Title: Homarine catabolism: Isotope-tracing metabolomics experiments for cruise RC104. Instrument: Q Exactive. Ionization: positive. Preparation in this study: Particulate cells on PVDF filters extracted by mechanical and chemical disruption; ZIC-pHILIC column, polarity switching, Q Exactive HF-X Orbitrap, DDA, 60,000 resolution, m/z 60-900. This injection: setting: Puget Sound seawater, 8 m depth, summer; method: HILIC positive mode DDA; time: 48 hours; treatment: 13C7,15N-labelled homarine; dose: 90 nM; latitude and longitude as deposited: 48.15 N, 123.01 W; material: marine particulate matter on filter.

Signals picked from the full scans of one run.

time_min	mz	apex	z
3.97	122.0368	9.7e3	-
3.97	216.0954	9.6e3	-
3.99	135.0804	1.9e4	-
4.01	234.1527	1.3e4	-
4.04	140.0471	9.8e3	-
4.06	118.1228	1.1e4	-
4.06	255.1312	1.1e4	-
4.08	221.0952	3.7e4	-
4.08	223.1174	2.3e4	-
4.11	136.0426	9.5e3	-
4.11	190.1203	9.2e3	-
4.11	297.1665	8.9e3	-
4.16	161.1283	2.6e4	-
4.16	209.1019	2.4e4	-
4.16	286.1757	1.3e4	-
4.25	137.0457	8.6e3	-
4.27	250.1282	1.5e4	-
4.27	101.0349	1.0e4	-
4.27	313.1429	9.0e3	-
4.30	235.1650	3.6e4	-
4.30	84.0579	3.5e4	-
4.30	83.0658	1.8e4	-
4.32	288.2893	1.2e4	-
4.35	127.0494	9.2e4	1
4.35	130.0531	1.8e4	-
4.35	194.0672	1.3e4	-
4.35	316.1872	1.2e4	-
4.37	155.0674	3.1e4	-
4.37	127.0431	2.9e4	-
4.37	176.0916	2.6e4	-
4.37	204.1229	1.1e4	-
4.40	131.0564	3.7e4	-
4.40	130.0594	2.2e4	-
4.40	211.1075	1.1e4	-
4.40	186.1852	9.7e3	-
4.42	128.0464	8.1e4	-
4.42	204.0865	1.8e4	-
4.42	129.0498	1.7e4	-
4.42	129.0561	1.4e4	-
4.42	172.1524	9.6e3	-
4.42	218.1385	9.1e3	-
4.44	138.0548	1.6e4	-
4.44	93.0218	9.5e3	-
4.44	215.0886	9.1e3	-
4.47	246.0540	3.4e4	-
4.47	84.0579	3.3e4	-
4.49	101.0794	9.2e3	-
4.54	215.0676	3.9e4	-
4.54	112.0508	3.1e4	-
4.54	117.1024	2.0e4	-
4.54	210.1003	1.0e4	-
4.54	520.3545	1.0e4	-
4.54	475.2967	9.1e3	-
4.56	210.1066	6.2e4	-
4.56	137.0684	2.2e4	-
4.56	216.0601	2.0e4	-
4.56	233.1031	1.4e4	-
4.59	127.0325	5.2e4	-
4.59	144.1382	2.7e4	-
4.59	224.0585	1.2e4	-
4.59	113.0348	9.0e3	-
4.59	278.2023	8.9e3	-
4.61	141.0882	4.2e4	-
4.61	253.1179	2.4e4	-
4.61	99.0556	2.1e4	-
4.63	84.0579	3.3e4	-
4.63	267.1561	8.7e3	-
4.66	97.0400	2.8e4	-
4.66	149.0709	2.4e4	-
4.68	215.0885	1.1e4	-
4.71	231.0851	2.5e4	-
4.76	114.0552	1.4e4	-
4.76	131.0815	9.8e3	-
4.76	163.0963	9.3e3	-
4.78	189.0688	1.1e4	-
4.78	213.0944	9.0e3	-
4.80	199.1109	2.3e4	-
4.82	112.0620	3.0e4	-
4.82	271.1012	1.9e4	-
4.82	176.0351	1.8e4	-
4.82	162.9068	1.3e4	-
4.82	217.0886	1.1e4	-
4.82	216.0948	9.3e3	-
4.85	256.2631	2.1e4	-
4.85	215.0888	1.7e4	-
4.85	331.1971	1.2e4	-
4.85	160.1331	1.2e4	-
4.85	247.1439	1.0e4	-
4.87	271.1075	2.8e4	-
4.87	272.1107	2.1e4	-
4.87	242.1577	1.1e4	-
4.87	131.1179	8.9e3	-
4.90	290.1706	2.6e4	-
4.90	271.1137	1.9e4	-
4.90	272.1044	1.3e4	-
4.90	321.1652	9.8e3	-
4.90	274.1175	9.5e3	-
4.92	276.1075	2.5e4	-
4.92	273.1141	1.2e4	-
4.94	297.2533	1.9e4	-
4.94	149.0920	1.1e4	-
4.97	134.1176	1.4e4	-
4.97	274.1111	9.3e3	-
4.97	158.0963	8.6e3	-
4.99	120.1020	8.6e4	-
5.01	143.0814	2.4e4	-
5.01	289.1073	2.0e4	-
5.01	85.0514	1.3e4	-
5.01	174.0760	1.1e4	-
5.01	158.1538	9.1e3	-
5.04	232.1541	3.2e4	-
5.04	215.1389	2.8e4	-
5.04	174.1851	1.1e4	-
5.04	479.1914	9.0e3	-
5.04	136.0421	8.6e3	-
5.06	141.1133	8.2e4	-
5.06	84.0579	4.2e4	-
5.06	170.0810	2.7e4	-
5.06	230.1385	1.3e4	-
5.06	272.1171	1.2e4	-
5.06	251.1057	1.2e4	-
5.06	279.1334	9.7e3	-
5.06	361.2075	8.8e3	-
5.09	144.9273	2.7e4	-
5.09	142.0628	2.2e4	-
5.09	136.0319	2.1e4	-
5.09	84.0813	1.1e4	-
5.09	354.3360	1.0e4	-
5.11	129.1022	3.9e4	-
5.11	136.0901	1.9e4	-
5.11	241.1155	1.7e4	-
5.11	473.3956	1.6e4	-
5.11	164.1361	1.5e4	-
5.11	179.1177	1.4e4	-
5.11	121.0887	9.7e3	-
5.11	211.1691	8.8e3	-
5.14	142.0691	4.0e4	-
5.14	261.1207	2.1e4	-
5.14	227.1539	9.6e3	-
5.14	367.3314	9.4e3	-
5.14	215.0883	9.2e3	-
5.16	109.0511	2.5e4	-
5.16	136.0910	2.2e4	-
5.16	374.1929	1.4e4	-
5.16	162.0660	1.3e4	-
5.16	258.1081	9.3e3	-
5.16	135.9136	9.2e3	-
5.16	202.2164	9.1e3	-
5.16	240.2320	8.7e3	-
5.18	128.9535	7.6e4	-
5.18	160.0616	4.6e4	-
5.18	165.0676	4.2e4	-
5.18	62.9824	3.3e4	-
5.18	177.0881	2.2e4	-
5.18	158.0436	1.8e4	-
5.18	165.1385	1.3e4	-
5.20	194.0844	7.9e4	-
5.20	140.0561	7.0e4	-
5.20	349.1436	4.7e4	1
5.20	333.1334	2.6e4	-
5.20	347.1491	2.3e4	-
5.20	400.2436	1.4e4	-
5.20	258.1697	1.3e4	-
5.20	94.0404	1.2e4	-
5.20	276.1339	1.1e4	-
5.20	151.0865	1.1e4	-
5.20	141.1384	9.8e3	-
5.20	163.0327	9.4e3	-
5.23	135.6521	3.5e4	-
5.23	136.4729	3.3e4	-
5.23	110.0715	1.2e4	-
5.23	118.1227	1.2e4	-
5.23	188.0947	1.1e4	-
5.23	220.0611	9.1e3	-
5.23	82.0143	8.8e3	-
5.25	125.0379	4.2e4	-
5.25	146.0635	1.4e4	-
5.25	145.0665	1.0e4	-
5.28	140.0561	6.4e4	-
5.28	189.1045	2.2e4	-
5.28	243.1370	2.1e4	-
5.28	136.0324	1.8e4	-
5.28	146.0811	1.4e4	-
5.28	211.1069	1.0e4	-
5.28	392.2870	1.0e4	-
5.28	318.1117	9.6e3	-
5.28	229.1908	8.9e3	-
5.28	136.0861	8.9e3	-
5.30	223.1075	2.6e4	-
5.35	176.1277	1.2e4	-
5.37	84.0578	3.5e4	-
5.37	189.0981	3.4e4	-
5.37	122.5471	2.4e4	-
5.37	104.1073	1.5e4	-
5.37	176.1432	1.1e4	-
5.39	136.4732	2.3e4	-
5.42	129.0659	3.8e4	-
5.42	184.0425	1.4e4	-
5.42	139.0751	1.4e4	-
5.42	475.2964	1.0e4	-
5.42	265.1214	9.5e3	-
5.44	174.1124	4.8e4	-
5.47	100.0396	3.9e4	-
5.47	128.1070	2.6e4	-
5.47	172.1524	8.8e3	-
5.49	116.1071	1.2e4	-
5.49	110.0967	8.8e3	-
5.51	209.0518	4.9e4	1
5.51	156.1018	3.6e4	-
5.51	219.1701	2.2e4	-
5.51	225.0292	1.6e4	-
5.51	277.9216	1.6e4	-
5.51	131.0427	1.2e4	-
5.51	111.0806	1.0e4	-
5.54	84.0579	4.6e4	-
5.56	147.1126	1.3e4	-
5.58	294.1443	1.4e4	-
5.58	304.2842	9.0e3	-
5.61	196.0826	1.5e4	-
5.61	280.1288	1.3e4	-
5.63	140.0589	3.2e4	-
5.63	680.4792	1.1e4	-
5.63	293.8954	9.1e3	-
5.66	117.0660	2.9e4	-
5.66	242.1132	1.6e4	-
5.68	179.1622	1.9e4	-
5.68	170.0480	1.5e4	-
5.68	320.1812	1.3e4	-
5.68	173.0920	1.0e4	-
5.68	217.1585	9.8e3	-
5.68	208.9182	9.5e3	-
5.68	371.3626	9.4e3	-
5.70	260.1602	7.1e4	-
5.70	196.0825	2.1e4	-
5.70	355.3677	1.6e4	-
5.70	363.1643	1.1e4	-
5.70	215.0887	1.1e4	-
5.72	126.0662	5.4e4	-
5.72	192.9443	2.8e4	-
5.72	146.1075	2.0e4	-
5.72	256.0924	1.5e4	-
5.72	260.1505	1.3e4	-
5.72	428.2750	1.3e4	-
5.72	148.0391	9.9e3	-
5.74	300.1550	1.9e4	-
5.74	251.1598	1.5e4	-
5.74	314.0913	1.1e4	-
5.74	82.0143	1.1e4	-
5.74	300.9975	1.1e4	-
5.77	138.4746	2.5e4	-
5.77	176.1279	1.4e4	-
5.77	247.8843	9.7e3	-
5.77	235.1174	9.3e3	-
5.79	196.0826	2.1e4	-
5.79	381.1943	2.0e4	-
5.79	259.1650	1.4e4	-
5.79	211.1074	1.3e4	-
5.79	187.1440	1.2e4	-
5.81	289.1073	2.3e4	-
5.81	268.1264	1.5e4	-
5.81	224.1643	1.4e4	-
5.81	197.1283	1.3e4	-
5.81	220.1694	1.1e4	-
5.83	385.1464	3.9e4	-
5.83	138.4753	3.7e4	-
5.83	107.0606	2.1e4	-
5.83	82.0531	1.9e4	-
5.83	140.0106	1.5e4	-
5.83	371.3263	1.4e4	-
5.85	176.0351	6.9e4	-
5.85	221.0952	2.2e4	-
5.85	124.0437	1.6e4	-
5.85	235.0801	1.3e4	-
5.85	324.2165	9.7e3	-
5.88	125.0379	4.0e4	-
5.88	258.2789	1.0e4	-
5.90	142.0682	4.5e4	-
5.90	101.1077	1.8e4	-
5.90	290.2685	1.8e4	-
5.90	315.3002	1.7e4	-
5.90	255.0972	1.6e4	-
5.92	171.0797	3.3e4	-
5.92	123.9408	2.9e4	-
5.92	133.0635	2.5e4	-
5.92	230.0591	2.3e4	-
5.92	160.0966	2.3e4	-
5.92	436.3415	1.5e4	-
5.94	154.0442	6.3e4	-
5.94	148.9933	3.5e4	-
5.94	196.0828	2.5e4	-
5.94	62.9824	2.5e4	-
5.94	91.0421	2.3e4	-
5.94	409.2256	2.0e4	-
5.94	192.1745	1.8e4	-
5.94	79.0422	1.0e4	-
5.96	234.1850	3.0e4	-
5.96	208.1694	2.3e4	-
5.96	128.9535	2.1e4	-
5.98	192.0089	1.8e4	-
5.99	142.0682	8.6e4	-
5.99	492.3231	3.8e4	-
5.99	172.1694	3.7e4	-
5.99	102.0342	3.2e4	-
5.99	168.0253	2.9e4	-
5.99	110.0603	2.2e4	-
5.99	65.0266	1.5e4	-
6.01	383.3991	5.6e4	-
6.01	226.1587	3.6e4	-
6.01	67.0423	3.0e4	-
6.01	220.1177	2.1e4	-
6.04	94.5471	2.5e4	-
6.04	175.1075	2.4e4	-
6.04	319.0542	2.3e4	-
6.04	134.0964	1.9e4	-
6.06	146.1073	9.2e4	-
6.06	138.0840	7.1e4	-
6.06	105.0426	6.7e4	-
6.06	60.0644	6.1e4	-
6.06	167.0540	3.7e4	-
6.06	144.6214	3.3e4	-
6.08	102.0585	8.9e4	-
6.08	138.0253	7.8e4	-
6.08	146.0951	5.0e4	-
6.08	202.1217	4.2e4	-
6.08	137.9036	3.9e4	-
6.08	142.0801	3.5e4	-
6.08	138.0351	3.3e4	-
6.08	124.0772	3.0e4	-
6.08	138.2059	2.6e4	-
6.08	141.0648	2.5e4	-
6.08	146.0496	2.5e4	-
6.08	86.0969	1.9e4	-
6.10	100.0748	7.8e4	-
6.10	291.1432	5.8e4	-
6.10	124.0709	5.1e4	-
6.10	202.1281	3.3e4	-
6.10	95.0555	3.1e4	-
6.10	179.1622	2.7e4	-
6.10	123.6590	2.6e4	-
6.10	123.6365	1.9e4	-
6.12	146.0419	7.7e4	-
6.12	138.0241	6.3e4	-
6.12	198.1276	3.8e4	-
6.12	146.0469	3.5e4	-
6.12	60.0581	3.4e4	-
6.12	138.0791	3.2e4	-
6.12	138.0298	2.8e4	-
6.14	197.1113	8.0e4	-
6.14	219.0796	3.6e4	-
6.14	285.1999	3.5e4	-
6.16	175.0252	5.8e4	-
6.16	99.0760	4.4e4	-
6.16	78.0343	3.4e4	-
6.16	91.0421	2.8e4	-
6.16	120.0638	2.4e4	-
6.17	93.0577	6.7e4	-
6.17	246.1446	6.6e4	-
6.17	84.0481	6.3e4	-
6.17	124.0411	4.9e4	-
6.17	99.0822	3.1e4	-
6.19	84.0579	5.6e4	-
6.19	343.2950	4.7e4	-
6.19	146.1681	4.5e4	-
6.19	147.0825	4.2e4	-
6.19	138.1402	3.6e4	-
6.19	138.0770	2.9e4	-
6.21	147.0814	6.8e4	-
6.21	196.0037	6.4e4	-
6.21	220.1330	3.7e4	-
6.21	240.1420	3.5e4	-
6.21	261.1207	3.3e4	-
6.21	141.0650	3.3e4	-
6.21	340.2671	3.3e4	-
6.21	110.0603	2.5e4	-
6.21	85.0559	2.4e4	-
6.23	200.0487	8.2e4	-
6.23	160.0367	7.8e4	-
6.23	146.1009	4.1e4	-
6.23	146.0509	3.5e4	-
6.23	146.0985	3.0e4	-
6.23	98.0718	1.8e4	-
6.25	132.1020	5.4e4	-
6.25	145.9106	4.1e4	-
6.25	137.9036	3.3e4	-
6.25	267.0584	2.5e4	-
6.25	60.0451	2.3e4	-
6.28	146.0950	4.8e4	-
6.28	138.0731	4.5e4	-
6.28	256.2632	2.1e4	-
6.28	176.1280	2.0e4	-
6.30	233.1118	2.4e4	-
6.30	289.0403	2.2e4	-
6.32	146.5332	8.9e4	-
6.32	195.0876	5.8e4	-
6.32	178.0895	4.6e4	-
6.32	274.2737	2.9e4	-
6.32	185.1647	2.7e4	-
6.32	190.1016	2.6e4	-
6.34	134.1174	7.4e4	-
6.34	220.1178	3.2e4	-
